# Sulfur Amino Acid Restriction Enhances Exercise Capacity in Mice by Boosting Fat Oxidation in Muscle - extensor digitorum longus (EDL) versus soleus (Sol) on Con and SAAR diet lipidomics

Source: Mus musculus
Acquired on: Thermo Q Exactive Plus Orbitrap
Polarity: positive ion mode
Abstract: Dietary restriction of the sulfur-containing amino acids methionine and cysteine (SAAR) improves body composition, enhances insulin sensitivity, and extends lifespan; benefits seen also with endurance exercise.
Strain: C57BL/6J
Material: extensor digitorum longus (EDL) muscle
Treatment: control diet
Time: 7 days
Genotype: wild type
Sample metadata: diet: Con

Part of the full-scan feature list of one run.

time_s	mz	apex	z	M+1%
1119	313.288	3.2e5	-	-
1120	642.482	2.6e6	-	-
1120	815.691	1.8e6	1	31
1120	802.693	1.5e6	1	49
1120	636.665	8.2e5	-	-
1120	706.743	7.5e5	-	-
1120	331.190	5.9e5	-	-
1120	327.304	5.8e5	-	-
1120	921.830	3.6e5	-	-
1120	972.769	3.5e5	-	-
1120	857.690	3.3e5	-	-
1120	905.714	3.1e5	-	-
1122	611.456	1.3e6	1	37
1122	842.665	6.9e5	1	60
1122	838.690	5.8e5	1	60
1123	820.737	1.3e6	1	51
1123	834.753	1.1e6	1	74
1123	788.751	4.1e5	-	-
1125	846.753	2.2e6	1	62
1125	800.669	1.3e6	1	59
1125	550.592	1.0e6	1	40
1125	465.376	4.9e5	-	-
1125	769.632	3.5e5	-	-
1125	844.693	3.3e5	-	-
1126	828.704	2.6e6	1	53
1126	944.755	8.3e5	1	73
1126	577.390	5.7e5	1	41
1126	637.697	3.5e5	-	-
1127	650.680	9.6e5	1	46
1127	508.415	5.3e5	-	-
1127	906.921	3.7e5	1	62
1127	826.686	3.2e5	-	-
1129	864.707	1.7e6	1	60
1129	783.672	1.5e6	-	-
1129	860.769	1.3e6	1	65
1129	752.676	1.0e6	1	50
1129	797.687	9.5e5	-	-
1129	720.759	8.4e5	1	60
1129	641.303	8.3e5	1	32
1129	919.600	6.4e5	1	56
1129	633.654	5.6e5	1	46
1129	865.553	5.5e5	1	48
1129	707.746	4.0e5	-	-
1129	613.271	3.5e5	-	-
1129	546.285	3.2e5	-	-
1130	394.222	2.3e6	-	-
1130	795.646	8.4e5	1	46
1130	377.214	5.1e5	-	-
1130	862.750	3.1e5	-	-
1132	854.722	2.9e6	1	58
1132	916.796	2.0e6	1	65
1132	567.513	1.5e6	1	44
1132	556.508	1.2e6	1	39
1132	584.540	7.3e5	1	39
1132	539.482	7.2e5	1	47
1132	804.779	5.8e5	1	50
1132	626.587	5.3e5	1	40
1132	570.545	4.3e5	-	-
1132	638.587	4.1e5	-	-
1133	929.714	1.2e6	1	59
1133	592.509	8.3e5	1	41
1133	628.587	6.9e5	1	42
1133	419.242	3.4e5	-	-
1133	612.571	3.3e5	-	-
1134	553.498	2.5e6	1	36
1134	376.211	2.3e6	-	-
1134	418.258	2.1e6	-	-
1134	821.662	1.7e6	1	53
1134	584.561	1.6e6	1	36
1134	436.269	1.3e6	-	-
1134	466.258	1.1e6	1	32
1134	484.269	9.2e5	-	-
1134	762.842	8.7e5	1	62
1134	570.524	8.5e5	1	37
1134	395.225	5.3e5	-	-
1134	874.931	4.8e5	1	61
1134	798.692	4.3e5	-	-
1134	932.937	3.8e5	1	60
1134	946.741	3.6e5	-	-
1136	886.785	2.3e6	1	57
1136	784.676	7.8e5	1	30
1136	745.701	6.3e5	-	-
1136	399.177	3.4e5	-	-
1137	418.222	5.6e5	-	-
1137	777.718	5.0e5	1	29
1137	810.755	4.0e5	1	53
1139	890.723	9.5e5	1	65
1139	866.780	8.2e5	1	61
1140	878.723	1.3e6	1	63
1140	822.754	1.2e6	1	54
1140	419.261	5.7e5	-	-
1140	526.316	4.3e5	-	-
1140	251.164	4.2e5	-	-
1141	836.770	1.7e6	1	58
1141	478.316	1.5e6	1	32
1141	870.754	1.3e6	1	60
1141	847.678	1.1e6	1	61
1141	496.545	8.5e5	1	26
1141	479.518	8.5e5	1	39
1141	359.204	7.4e5	-	-
